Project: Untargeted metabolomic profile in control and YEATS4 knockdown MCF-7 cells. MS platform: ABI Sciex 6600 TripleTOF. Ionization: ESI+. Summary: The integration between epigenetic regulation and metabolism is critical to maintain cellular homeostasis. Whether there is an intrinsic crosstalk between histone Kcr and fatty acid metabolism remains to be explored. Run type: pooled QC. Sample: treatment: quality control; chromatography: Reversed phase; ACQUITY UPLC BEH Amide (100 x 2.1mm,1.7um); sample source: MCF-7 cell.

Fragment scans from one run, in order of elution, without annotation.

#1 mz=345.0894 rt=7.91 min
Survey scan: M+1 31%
Major, 15-100%:
122.077 / 224.021
Minor, 0-15%:
92.910 / 104.107 / 115.056 / 126.038 / 136.074 / 193.978 / 220.191 / 220.986 / 223.120 / 223.229 / 247.105 / 266.972

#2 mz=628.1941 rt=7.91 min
Major, 15-100%:
101.075 / 122.080 / 129.111 / 177.042 / 184.080 / 208.120 / 363.096 / 426.125 / 453.313 / 492.138 / 530.003 / 538.158 / 555.175 / 564.326

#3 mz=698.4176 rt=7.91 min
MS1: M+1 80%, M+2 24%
Major, 15-100%:
310.191 / 407.244 / 504.313 / 628.373 / 698.416
Minor, 0-15%:
70.064 / 184.072 / 213.133 / 221.097 / 258.112 / 311.210 / 330.388 / 332.053 / 601.347

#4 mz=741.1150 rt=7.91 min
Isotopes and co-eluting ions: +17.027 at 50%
Major, 15-100%:
184.080 / 212.086 / 223.082 / 234.094 / 249.961 / 407.249 / 428.071 / 486.220 / 497.403 / 504.303 / 508.012 / 542.526 / 556.653 / 698.405

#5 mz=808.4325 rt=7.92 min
Major, 15-100%:
44.050 / 48.017 / 72.081 / 84.048 / 86.101 / 129.105 / 174.065 / 183.152 / 184.084 / 204.099 / 741.092 / 741.390 / 755.261 / 808.433

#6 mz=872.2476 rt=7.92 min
Major, 15-100%:
72.083 / 184.093 / 204.072 / 271.188 / 550.134 / 729.830 / 755.454 / 788.316 / 808.437 / 808.689 / 842.122 / 842.518 / 842.722 / 842.922

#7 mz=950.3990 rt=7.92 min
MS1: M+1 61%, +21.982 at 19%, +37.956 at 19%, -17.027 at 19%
Major, 15-100%:
168.076 / 170.934 / 204.089 / 214.843 / 220.114 / 256.977 / 287.218 / 528.209 / 580.969 / 699.590 / 788.344 / 808.433 / 842.306 / 872.709

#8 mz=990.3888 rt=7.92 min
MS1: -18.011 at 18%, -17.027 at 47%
Major, 15-100%:
145.054 / 325.126 / 487.191 / 649.252 / 950.425
Minor, 0-15%:
184.080 / 204.095 / 223.217 / 256.169 / 261.164 / 289.103 / 702.094 / 811.348 / 973.342

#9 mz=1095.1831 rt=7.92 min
Major, 15-100%:
197.833 / 215.148 / 237.877 / 275.011 / 325.114 / 330.684 / 360.084 / 392.741 / 415.367 / 451.179 / 480.387 / 487.200 / 503.284 / 966.169

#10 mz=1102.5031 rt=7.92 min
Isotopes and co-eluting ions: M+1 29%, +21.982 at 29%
Major, 15-100%:
1095.175 / 1102.499
Minor, 0-15%:
159.049 / 184.078 / 206.192 / 222.155 / 260.189 / 266.829 / 307.692 / 308.086 / 315.134 / 1094.887 / 1095.329 / 1095.631

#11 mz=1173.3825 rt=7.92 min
Major, 15-100%:
184.080 / 418.960 / 495.730 / 496.241 / 514.345 / 521.098 / 523.295 / 533.026 / 538.044 / 545.630 / 547.546 / 1102.522 / 1138.068 / 1157.403

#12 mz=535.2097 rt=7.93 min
Major, 15-100%:
130.055 / 148.065 / 214.076 / 241.093 / 277.115 / 343.128 / 406.161 / 535.212
Minor, 0-15%:
259.106 / 260.091 / 327.139 / 388.154 / 472.174 / 517.195
